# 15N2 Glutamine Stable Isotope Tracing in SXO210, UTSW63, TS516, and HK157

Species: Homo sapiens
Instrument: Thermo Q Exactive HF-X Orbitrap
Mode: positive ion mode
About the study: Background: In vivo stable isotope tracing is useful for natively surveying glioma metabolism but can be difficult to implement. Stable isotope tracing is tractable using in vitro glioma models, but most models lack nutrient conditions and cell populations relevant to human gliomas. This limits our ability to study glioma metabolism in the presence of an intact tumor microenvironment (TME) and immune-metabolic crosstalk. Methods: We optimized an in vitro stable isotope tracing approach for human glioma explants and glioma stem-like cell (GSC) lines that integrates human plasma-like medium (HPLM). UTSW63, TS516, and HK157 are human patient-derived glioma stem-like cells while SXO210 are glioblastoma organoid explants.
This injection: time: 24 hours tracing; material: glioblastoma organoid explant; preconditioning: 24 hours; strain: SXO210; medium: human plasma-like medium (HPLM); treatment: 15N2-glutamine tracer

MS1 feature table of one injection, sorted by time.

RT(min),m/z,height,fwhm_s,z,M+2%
6.23,94.045,3.6e4,35,-,-
6.23,304.299,3.3e4,16,-,-
6.23,288.944,3.2e4,16,-,-
6.25,118.083,5.9e4,6,-,-
6.25,294.928,3.8e4,15,-,-
6.25,119.978,3.2e4,16,-,-
6.26,198.159,7.4e4,8,-,-
6.26,85.076,6.5e4,40,-,-
6.26,306.857,5.9e4,35,-,-
6.28,150.058,2.3e5,9,-,-
6.28,416.211,3.4e4,8,-,-
6.28,168.065,3.3e4,10,-,-
6.28,297.099,3.0e4,16,-,-
6.30,287.243,8.3e4,49,-,-
6.30,271.142,7.3e4,14,-,-
6.30,168.112,4.6e4,13,-,-
6.30,200.042,4.1e4,10,-,-
6.30,135.002,3.7e4,7,-,-
6.30,528.408,3.7e4,24,-,-
6.30,136.087,3.3e4,26,-,-
6.32,210.133,4.2e4,43,-,-
6.32,126.066,3.2e4,6,-,-
6.34,207.992,9.1e4,23,-,-
6.34,141.005,5.1e4,33,-,-
6.34,178.035,4.0e4,48,-,-
6.36,80.954,3.6e4,37,-,-
6.36,141.065,3.6e4,9,-,-
6.36,332.330,3.2e4,10,-,-
6.38,94.929,2.3e5,77,-,-
6.38,112.099,1.2e5,8,-,-
6.38,208.133,5.8e4,15,-,-
6.38,156.113,5.4e4,23,-,-
6.38,223.005,5.3e4,15,-,-
6.38,206.066,4.3e4,55,-,-
6.38,432.278,3.1e4,21,-,-
6.40,195.120,7.5e4,17,-,-
6.40,218.174,4.0e4,13,-,-
6.40,356.855,3.5e4,35,-,-
6.40,138.091,3.4e4,21,-,-
6.40,153.063,3.4e4,15,-,-
6.40,252.048,3.2e4,26,-,-
6.40,229.117,3.2e4,14,-,-
6.42,91.095,5.7e4,42,-,-
6.42,172.133,4.1e4,28,-,-
6.42,482.402,3.2e4,13,-,-
6.44,136.096,5.8e4,13,-,-
6.46,234.133,1.5e5,8,-,-
6.46,235.079,3.9e4,7,-,-
6.46,400.892,3.3e4,29,-,-
6.46,154.044,3.1e4,7,-,-
6.48,160.901,7.6e5,12,-,-
6.48,73.076,7.8e4,20,-,-
6.50,146.018,5.3e4,22,-,-
6.50,119.978,3.7e4,26,-,-
6.50,263.984,3.5e4,13,-,-
6.52,184.919,1.3e5,50,-,-
6.52,193.118,1.0e5,13,-,-
6.52,120.966,8.0e4,40,-,-
6.52,180.982,5.0e4,24,-,-
6.52,332.893,3.5e4,16,-,-
6.54,353.115,1.0e5,7,-,-
6.54,316.079,7.0e4,17,-,-
6.54,332.044,6.0e4,21,-,-
6.54,183.024,4.6e4,36,-,-
6.54,334.920,4.4e4,27,-,-
6.54,358.882,3.9e4,12,-,-
6.54,698.252,3.8e4,13,-,-
6.54,329.005,3.7e4,21,-,-
6.54,322.831,3.7e4,33,-,-
6.56,181.023,7.2e4,23,-,-
6.58,372.185,4.2e4,15,-,-
6.58,99.091,3.7e4,12,-,-
6.59,147.076,6.3e4,13,-,-
6.59,163.969,6.1e4,8,-,-
6.59,206.027,4.5e4,22,-,-
6.61,72.081,4.3e5,7,-,-
6.61,75.100,1.6e5,17,-,-
6.61,224.127,8.1e4,31,-,-
6.61,272.159,5.5e4,23,-,-
6.61,152.056,4.8e4,12,-,-
6.61,391.282,4.4e4,35,-,-
6.61,146.165,4.0e4,8,-,-
6.61,274.909,3.9e4,38,-,-
6.61,122.547,3.9e4,14,-,-
6.61,113.090,3.7e4,33,-,-
6.61,150.116,3.2e4,10,-,-
6.63,104.992,5.5e5,72,-,-
6.63,70.065,2.9e5,9,-,-
6.63,113.071,1.0e5,51,-,-
6.63,270.147,1.0e5,20,-,-
6.63,284.098,5.9e4,10,-,-
6.63,285.609,4.8e4,8,-,-
6.63,142.097,4.4e4,23,-,-
6.63,74.108,4.3e4,15,-,-
6.63,223.080,4.2e4,34,-,-
6.63,74.084,4.0e4,16,-,-
6.63,196.117,3.4e4,29,-,-
6.63,299.060,3.1e4,16,-,-
6.65,70.066,8.4e4,6,-,-
6.65,146.925,8.2e4,51,-,-
6.65,146.081,4.6e4,23,-,-
6.65,182.025,4.4e4,20,-,-
6.65,181.074,3.9e4,21,-,-
6.67,199.001,3.2e5,64,-,-
6.67,212.097,1.2e5,20,-,-
6.67,118.089,7.8e4,9,-,-
6.67,151.096,4.4e4,7,-,-
6.67,143.994,4.2e4,14,-,-
6.67,218.895,3.9e4,22,-,-
6.67,182.190,3.1e4,26,-,-
6.69,181.031,2.0e5,5,-,-
6.69,212.100,1.5e5,10,-,-
6.69,230.185,8.9e4,15,-,-
6.69,212.102,4.5e4,17,-,-
6.69,241.154,4.4e4,10,-,-
6.69,484.382,4.1e4,16,-,-
6.69,433.330,3.1e4,15,-,-
6.69,326.877,3.1e4,16,-,-
6.71,118.088,1.0e5,12,-,-
6.71,212.101,9.7e4,24,-,-
6.71,71.060,8.4e4,48,-,-
6.71,72.044,5.9e4,17,-,-
6.71,154.044,3.9e4,17,-,-
6.73,171.112,4.1e5,34,-,-
6.73,338.966,4.3e4,8,-,-
6.73,92.070,4.2e4,14,-,-
6.73,249.122,3.9e4,45,-,-
6.73,252.048,3.5e4,7,-,-
6.75,101.071,2.3e5,51,-,-
6.75,297.158,2.0e5,10,-,-
6.75,87.055,8.9e4,45,-,-
6.75,157.133,5.4e4,21,-,-
6.75,296.102,4.4e4,16,-,-
6.75,698.253,3.9e4,7,-,-
6.75,229.118,3.8e4,16,-,-
6.75,181.015,3.3e4,35,-,-
6.75,194.081,3.3e4,24,-,-
6.75,139.050,3.2e4,8,-,-
6.75,322.831,3.1e4,6,-,-
6.75,146.117,3.1e4,6,-,-
6.77,104.070,5.0e5,46,-,-
6.77,203.138,2.7e5,6,-,-
6.77,318.078,4.5e4,10,-,-
6.77,202.969,4.1e4,24,-,-
6.77,302.113,4.0e4,6,-,-
6.77,212.038,3.9e4,41,-,-
6.77,98.071,3.9e4,49,-,-
6.77,109.101,3.9e4,42,-,-
6.79,277.061,2.5e5,8,-,-
6.79,112.978,9.0e4,34,-,-
6.79,235.080,3.8e4,15,-,-
6.79,212.153,3.3e4,17,-,-
6.81,164.091,5.5e5,10,-,-
6.81,261.087,5.5e5,9,-,-
6.81,283.069,2.0e5,8,-,-
6.81,299.042,1.8e5,9,-,-
6.81,184.144,7.9e4,16,-,-
6.81,359.055,6.3e4,9,-,-
6.81,143.081,5.9e4,12,-,-
6.81,228.231,5.2e4,14,-,-
6.81,98.976,4.3e4,15,-,-
6.81,336.192,3.9e4,49,-,-
6.83,132.138,7.9e4,5,-,-
6.83,131.081,6.9e4,33,-,-
6.83,381.036,3.5e4,9,-,-
6.85,233.914,9.9e4,20,-,-
6.85,100.075,7.0e4,9,-,-
6.85,118.084,6.1e4,10,-,-
6.85,179.994,5.4e4,17,-,-
6.85,372.829,3.7e4,47,-,-
6.87,148.096,7.9e4,26,-,-
6.87,127.086,7.5e4,5,-,-
6.89,79.990,5.4e5,77,-,-
6.89,178.107,3.2e5,8,-,-
6.89,198.112,1.2e5,9,-,-
6.89,502.372,1.0e5,6,-,-
6.89,81.988,6.1e4,5,-,-
6.89,125.107,5.7e4,21,-,-
6.89,131.118,5.5e4,12,-,-
6.90,222.054,7.5e5,58,-,-
6.90,120.102,5.4e5,7,-,-
6.90,78.956,4.9e5,84,-,-
6.90,126.102,4.6e5,83,-,-
6.90,105.042,2.6e5,89,-,-
6.90,130.108,2.6e5,7,-,-
6.90,162.657,2.0e5,10,-,-
6.90,206.077,1.4e5,29,-,-
6.90,200.996,1.3e5,58,-,-
6.90,205.998,1.1e5,7,-,-
6.90,176.875,1.0e5,9,-,-
6.92,262.981,5.1e5,45,-,-
6.92,199.038,4.9e5,58,-,-
6.92,225.238,4.1e5,13,-,-
6.92,102.034,2.5e5,7,-,-
6.92,241.048,2.1e5,13,-,-
6.92,195.031,1.7e5,15,-,-
6.92,185.021,1.6e5,31,-,-
6.92,344.983,1.3e5,12,-,-
6.92,318.947,1.3e5,12,-,-
6.92,207.993,1.2e5,6,-,-
